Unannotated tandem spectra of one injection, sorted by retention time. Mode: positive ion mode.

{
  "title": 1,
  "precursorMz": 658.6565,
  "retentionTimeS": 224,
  "peak_list": [[84.0455, 1643], [132.0751, 1638], [173.1272, 10000], [175.1150, 1727], [201.1214, 6270], [226.0820, 2374], [229.1164, 2257], [243.1126, 2240], [255.1435, 2944], [272.1727, 4272], [285.1198, 2178], [400.1466, 1643], [403.2116, 2206], [513.2538, 1677], [514.2430, 1755], [531.2683, 5063], [646.2936, 4993], [647.2923, 1738]]
}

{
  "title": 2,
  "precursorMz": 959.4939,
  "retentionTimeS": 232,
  "peak_list": [[216.0997, 1271], [228.1339, 875], [229.1169, 1260], [234.1297, 886], [246.1441, 741], [262.1187, 957], [295.1379, 1292], [313.1501, 2025], [333.1743, 458], [375.2003, 743], [412.2172, 745], [413.2021, 1100], [430.2290, 10000], [431.2315, 1843], [432.2355, 583], [543.3110, 1309], [544.3184, 474], [758.3944, 698]]
}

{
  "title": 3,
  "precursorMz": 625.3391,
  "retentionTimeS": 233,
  "peak_list": [[393.9709, 267], [455.9865, 295], [475.9916, 279], [477.9874, 477], [540.0058, 1315], [541.0049, 389], [558.0168, 439], [622.0284, 10000], [623.0315, 3062]]
}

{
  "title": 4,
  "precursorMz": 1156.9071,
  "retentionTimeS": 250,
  "peak_list": [[84.0486, 616], [147.0772, 403], [186.0845, 343], [198.1204, 499], [215.1350, 309], [226.1181, 2010], [258.1076, 588], [275.1364, 598], [355.1619, 817], [371.1935, 504], [372.1873, 10000], [373.1929, 1305], [425.2071, 433], [442.2378, 300], [500.2439, 426], [501.2475, 366], [589.3016, 625], [1156.9099, 1069]]
}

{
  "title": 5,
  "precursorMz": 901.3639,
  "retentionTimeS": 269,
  "peak_list": [[136.0762, 1497], [186.0852, 829], [201.1246, 684], [203.0674, 648], [229.1167, 1580], [231.1088, 652], [244.1362, 813], [293.2181, 648], [311.0793, 875], [318.1782, 652], [604.2368, 818], [666.3093, 678], [703.3871, 725], [706.8533, 668], [767.7188, 735], [864.1697, 746], [899.3545, 917], [901.3649, 10000]]
}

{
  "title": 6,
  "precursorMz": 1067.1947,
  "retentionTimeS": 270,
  "peak_list": [[169.1303, 4397], [171.1121, 4253], [197.1286, 7881], [203.1393, 3472], [252.1321, 4456], [296.1949, 3135], [302.2047, 4590], [323.2066, 5679], [351.2001, 9355], [367.2286, 4426], [498.3329, 3125], [506.2448, 8794], [562.7828, 3452], [799.3386, 4119], [912.4172, 4561], [937.4465, 5342], [1011.4866, 10000], [1012.4940, 4763]]
}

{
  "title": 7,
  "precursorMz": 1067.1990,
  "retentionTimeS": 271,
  "peak_list": [[169.1328, 5083], [171.1131, 3276], [197.1304, 3022], [203.1397, 5283], [245.0765, 1808], [296.1942, 2039], [302.2065, 2466], [323.2043, 2974], [351.1987, 10000], [456.7047, 2173], [498.3319, 3196], [506.2442, 3528], [799.3470, 3030], [800.3449, 2744], [898.4509, 2173], [912.4182, 5005], [913.4193, 3125], [1011.4875, 5186]]
}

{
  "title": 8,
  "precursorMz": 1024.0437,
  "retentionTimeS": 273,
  "peak_list": [[136.0743, 1768], [169.0961, 1786], [169.1332, 4292], [197.1286, 3223], [217.1554, 2673], [226.1157, 2380], [296.1962, 3386], [361.1879, 3813], [389.1810, 3472], [413.2726, 10000], [414.2792, 2346], [585.3032, 2590], [684.3701, 1801], [773.3281, 2026], [801.4480, 9839], [802.4587, 3611], [886.4183, 1964], [914.5324, 2688]]
}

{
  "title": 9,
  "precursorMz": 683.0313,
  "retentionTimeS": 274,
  "peak_list": [[110.0720, 1636], [118.0876, 787], [136.0710, 842], [171.1440, 689], [183.1599, 953], [189.0789, 738], [192.1009, 1698], [217.1509, 922], [238.0983, 861], [266.1011, 935], [301.1505, 1076], [315.1252, 701], [343.1672, 738], [467.1733, 910], [622.0258, 10000], [623.0344, 1876], [624.0328, 904], [670.3803, 738]]
}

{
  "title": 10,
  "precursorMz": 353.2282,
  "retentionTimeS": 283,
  "peak_list": [[105.0671, 854], [117.0720, 1368], [127.0765, 934], [131.0861, 927], [133.0675, 869], [137.0618, 782], [167.0327, 724], [178.0377, 797], [179.0452, 811], [183.0471, 739], [185.1308, 746], [196.1006, 782], [241.2001, 724], [257.1032, 898], [268.1218, 797], [299.1322, 739], [334.4013, 724], [353.2317, 10000]]
}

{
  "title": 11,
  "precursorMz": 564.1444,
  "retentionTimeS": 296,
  "peak_list": [[82.0395, 401], [145.1021, 302], [307.0453, 369], [309.2023, 356], [352.9112, 345], [380.2903, 324], [396.9141, 294], [415.2119, 321], [427.3283, 321], [446.1213, 984], [503.1272, 772], [505.1285, 8398], [506.1387, 1661], [507.1360, 573], [561.3884, 361], [562.1530, 945], [562.3460, 403], [564.1443, 10000]]
}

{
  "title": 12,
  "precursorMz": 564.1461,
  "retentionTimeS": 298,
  "peak_list": [[132.0771, 370], [191.0715, 441], [222.0542, 477], [227.1464, 359], [318.1217, 409], [319.2009, 537], [360.2248, 374], [429.1183, 402], [431.2759, 523], [446.1133, 1492], [447.1173, 445], [453.1910, 399], [463.2373, 427], [483.2542, 399], [505.1352, 6646], [506.1407, 1726], [562.1535, 858], [564.1440, 10000]]
}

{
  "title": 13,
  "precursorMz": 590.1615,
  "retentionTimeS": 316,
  "peak_list": [[472.1344, 326], [473.1408, 172], [517.1277, 149], [529.1515, 315], [530.1542, 229], [531.1476, 5181], [532.1498, 1670], [533.1527, 330], [588.1647, 634], [590.1611, 10000]]
}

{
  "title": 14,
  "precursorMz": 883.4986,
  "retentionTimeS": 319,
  "peak_list": [[86.0994, 636], [129.1025, 1121], [130.1013, 414], [136.0738, 878], [173.1268, 613], [187.0701, 494], [187.1067, 431], [187.1437, 407], [195.1052, 420], [197.1263, 580], [200.1018, 407], [201.1213, 533], [209.0944, 458], [226.1178, 488], [326.1646, 382], [409.1609, 10000], [410.1648, 2374], [411.1647, 436]]
}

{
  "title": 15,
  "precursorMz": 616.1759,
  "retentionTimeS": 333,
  "peak_list": [[498.1428, 192], [543.1400, 220], [555.1626, 190], [556.1685, 170], [557.1612, 3877], [558.1661, 1523], [559.1704, 234], [614.1818, 467], [616.1750, 10000]]
}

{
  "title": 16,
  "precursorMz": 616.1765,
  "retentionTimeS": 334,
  "peak_list": [[498.1489, 338], [499.1561, 101], [543.1469, 93], [555.1683, 281], [556.1716, 145], [557.1620, 4326], [558.1656, 1354], [559.1687, 247], [614.1797, 576], [616.1755, 10000]]
}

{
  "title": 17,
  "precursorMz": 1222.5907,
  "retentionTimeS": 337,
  "peak_list": [[129.1056, 826], [185.0893, 642], [204.0880, 792], [207.1163, 623], [243.1072, 773], [248.1073, 609], [258.1021, 604], [297.1612, 816], [616.1783, 10000], [617.1772, 4529], [618.1794, 1067], [630.4052, 826], [809.7161, 599], [839.9566, 632], [843.5828, 623], [865.8595, 623], [1186.2917, 734], [1210.9872, 917]]
}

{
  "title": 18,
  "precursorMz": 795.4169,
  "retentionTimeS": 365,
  "peak_list": [[141.0201, 2686], [159.0280, 2888], [171.0304, 960], [177.0401, 1052], [189.1650, 1031], [191.1788, 10000], [201.1636, 1423], [203.1776, 8115], [217.0368, 1320], [235.1685, 2310], [247.1689, 1086], [249.1814, 3916], [281.0519, 1361], [337.1038, 5088], [393.3527, 2013], [394.3505, 1365], [439.3553, 5806], [440.3650, 2025]]
}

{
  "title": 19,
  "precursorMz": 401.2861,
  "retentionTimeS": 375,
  "peak_list": [[115.0383, 1279], [115.9605, 836], [138.9493, 457], [148.9591, 1074], [180.9455, 756], [185.1366, 528], [191.0963, 457], [227.9357, 528], [247.9988, 467], [267.9606, 453], [270.0387, 626], [279.9322, 457], [296.2920, 1041], [297.2941, 719], [321.1416, 457], [338.2603, 509], [366.7235, 574], [401.2856, 10000]]
}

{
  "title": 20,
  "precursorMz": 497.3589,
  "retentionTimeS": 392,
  "peak_list": [[104.1079, 2018], [125.0021, 377], [163.0129, 200], [177.1661, 269], [184.0728, 10000], [185.0746, 596], [186.0763, 220], [313.2750, 341], [314.2772, 243], [478.3329, 513], [497.3553, 1932]]
}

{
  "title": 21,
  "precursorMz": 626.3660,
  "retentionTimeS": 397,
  "peak_list": [[207.0056, 303], [243.0255, 362], [286.0669, 1117], [287.0703, 274], [292.2972, 2925], [293.3018, 481], [310.3120, 289], [333.9567, 296], [390.2731, 599], [455.9879, 370], [457.9755, 337], [478.9837, 395], [534.3167, 1171], [541.0087, 1238], [542.0067, 278], [622.0327, 580], [623.0306, 10000], [624.0341, 3708]]
}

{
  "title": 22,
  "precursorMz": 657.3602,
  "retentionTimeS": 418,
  "peak_list": [[98.9848, 4836], [109.0292, 1591], [127.0390, 1643], [155.0092, 4519], [171.0047, 1438], [173.0195, 4490], [175.1740, 751], [176.1079, 751], [183.0052, 1473], [207.0052, 10000], [215.0288, 769], [225.0178, 1180], [243.0237, 3303], [244.1262, 927], [281.0435, 2253], [317.0590, 3796], [363.1750, 751], [655.3807, 815]]
}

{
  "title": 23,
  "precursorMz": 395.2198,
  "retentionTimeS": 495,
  "peak_list": [[116.9725, 2361], [142.9984, 1782], [148.9626, 3538], [161.0111, 1914], [167.0368, 1746], [170.9945, 3108], [173.0103, 2803], [174.9897, 10000], [177.0029, 4141], [181.0491, 2234], [185.0101, 3757], [189.0050, 5933], [191.0010, 2468], [191.0193, 2720], [195.0679, 1869], [199.0261, 2224], [203.0206, 3586], [367.1983, 1782]]
}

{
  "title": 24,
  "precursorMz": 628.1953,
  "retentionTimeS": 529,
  "peak_list": [[223.0645, 6099], [225.0418, 3296], [227.0434, 1316], [266.9975, 1138], [270.9765, 975], [281.0508, 1766], [285.0086, 3801], [286.0113, 1111], [299.0599, 7329], [300.0619, 2332], [303.0279, 1188], [341.0163, 1584], [355.0723, 10000], [356.0705, 5068], [357.0648, 1298], [359.0271, 3774], [373.0889, 1179], [429.0942, 1002]]
}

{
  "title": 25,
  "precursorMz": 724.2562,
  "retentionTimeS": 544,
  "peak_list": [[184.0772, 219], [627.1698, 316], [667.1942, 612], [683.2314, 10000], [684.2354, 3796], [685.2281, 3823], [686.2367, 971], [687.2405, 318]]
}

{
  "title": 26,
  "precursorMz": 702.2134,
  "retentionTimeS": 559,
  "peak_list": [[223.0640, 5996], [225.0446, 3967], [281.0529, 1597], [285.0136, 2642], [297.0834, 2433], [299.0652, 6963], [303.0162, 1565], [341.0166, 2534], [355.0687, 10000], [356.0640, 1483], [357.0696, 2637], [359.0272, 6211], [360.0271, 1901], [361.0280, 1267], [371.1030, 1958], [373.0826, 1470], [429.0849, 1863], [445.1254, 1547]]
}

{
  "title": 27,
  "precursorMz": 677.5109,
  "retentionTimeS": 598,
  "peak_list": [[128.0336, 323], [185.0465, 110], [190.8997, 135], [348.2446, 100], [417.2742, 191], [435.2825, 1201], [436.2836, 181], [544.4709, 152], [572.4520, 179], [573.4608, 101], [590.4797, 1888], [591.4826, 531], [615.4966, 170], [619.1207, 104], [633.5124, 147], [659.4937, 496], [660.5024, 118], [677.5056, 10000]]
}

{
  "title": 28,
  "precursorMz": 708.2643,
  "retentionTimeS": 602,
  "peak_list": [[135.0033, 404], [176.0649, 533], [284.8093, 501], [287.0236, 452], [333.0724, 493], [433.1169, 650], [464.8406, 412], [504.6934, 416], [611.1771, 582], [651.2090, 1102], [652.2088, 501], [653.2040, 416], [667.2372, 10000], [668.2394, 2334], [668.3190, 485], [669.2354, 4561], [670.2447, 590], [685.2665, 662]]
}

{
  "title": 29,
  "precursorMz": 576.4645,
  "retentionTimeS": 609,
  "peak_list": [[127.0172, 526], [140.0684, 829], [141.1001, 540], [148.9241, 553], [167.1681, 546], [190.9025, 1011], [191.0338, 883], [217.1043, 533], [243.1007, 566], [282.1262, 883], [282.2821, 580], [334.2434, 674], [336.2366, 721], [340.7838, 540], [352.2558, 823], [452.9695, 708], [576.4591, 10000]]
}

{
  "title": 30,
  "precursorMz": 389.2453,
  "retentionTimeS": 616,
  "peak_list": [[123.0838, 577], [185.8900, 539], [205.0443, 671], [237.9647, 520], [265.0863, 527], [316.1821, 508], [329.1844, 533], [387.2314, 1743], [387.2701, 1599], [387.3262, 495], [389.2453, 10000]]
}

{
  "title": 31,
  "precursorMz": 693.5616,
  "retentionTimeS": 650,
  "peak_list": [[160.0338, 253], [188.0819, 354], [190.8984, 296], [198.8562, 259], [222.1111, 269], [232.0896, 269], [257.0714, 241], [353.2693, 668], [363.2828, 504], [415.0396, 244], [416.0443, 296], [507.3503, 238], [601.5115, 296], [602.5064, 244], [625.0532, 235], [690.7788, 235], [691.4586, 299], [693.5654, 10000]]
}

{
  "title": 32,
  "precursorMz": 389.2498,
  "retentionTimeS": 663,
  "peak_list": [[101.0694, 728], [166.1299, 659], [173.1078, 484], [194.1484, 641], [196.1107, 472], [318.0565, 495], [331.1743, 484], [333.2746, 629], [387.2617, 1509], [389.2502, 10000]]
}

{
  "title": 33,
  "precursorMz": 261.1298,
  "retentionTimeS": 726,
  "peak_list": [[110.0761, 413], [115.0546, 534], [121.0616, 585], [124.0885, 912], [126.1133, 413], [150.0956, 433], [151.0771, 413], [162.1032, 690], [174.1132, 489], [175.0898, 847], [177.1159, 418], [178.1013, 504], [186.0770, 474], [189.0922, 514], [223.1249, 534], [243.1354, 449], [259.1218, 453], [261.1294, 10000]]
}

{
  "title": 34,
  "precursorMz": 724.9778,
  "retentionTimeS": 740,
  "peak_list": [[478.9717, 200], [582.0156, 905], [583.0231, 223], [602.0187, 722], [637.9465, 376], [639.9404, 524], [663.9449, 245], [681.9493, 1387], [683.9514, 1921], [684.9433, 409], [685.9459, 929], [701.9590, 10000], [702.9578, 1148], [703.9594, 4658], [704.9719, 412], [711.9576, 1350], [713.9509, 384], [724.9789, 435]]
}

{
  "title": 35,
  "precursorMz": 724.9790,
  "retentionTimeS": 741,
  "peak_list": [[562.0157, 348], [582.0141, 1017], [602.0225, 687], [623.9211, 215], [637.9503, 518], [639.9454, 278], [663.9561, 359], [665.9415, 295], [681.9585, 902], [683.9503, 1949], [684.9611, 259], [685.9521, 645], [701.9608, 10000], [702.9652, 1630], [703.9590, 3245], [704.9657, 665], [711.9602, 1169], [713.9533, 441]]
}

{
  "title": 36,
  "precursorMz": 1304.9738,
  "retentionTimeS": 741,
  "peak_list": [[622.0292, 318], [681.9567, 203], [683.9512, 1720], [684.9510, 335], [685.9487, 911], [701.9605, 10000], [702.9730, 1361], [703.9609, 3486], [704.9626, 459], [711.9573, 901], [712.9652, 202], [713.9587, 401], [1304.9680, 1279]]
}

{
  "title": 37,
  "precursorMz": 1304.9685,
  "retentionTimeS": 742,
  "peak_list": [[248.8983, 242], [622.0300, 210], [681.9642, 233], [683.9448, 1349], [684.9587, 206], [685.9581, 772], [701.9608, 10000], [702.0764, 222], [702.9612, 1466], [703.9587, 4019], [704.9635, 646], [711.9579, 1146], [713.9547, 385], [1304.9714, 1862]]
}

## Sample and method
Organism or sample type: Mus musculus
Instrument: impact
Material: caecum tissue
Extract: methanol-water (1:1)
Health: healthy
Method: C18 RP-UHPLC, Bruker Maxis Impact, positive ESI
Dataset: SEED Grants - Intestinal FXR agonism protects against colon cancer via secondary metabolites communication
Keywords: SEED Grants, Mouse, GNPS, Metabolomics
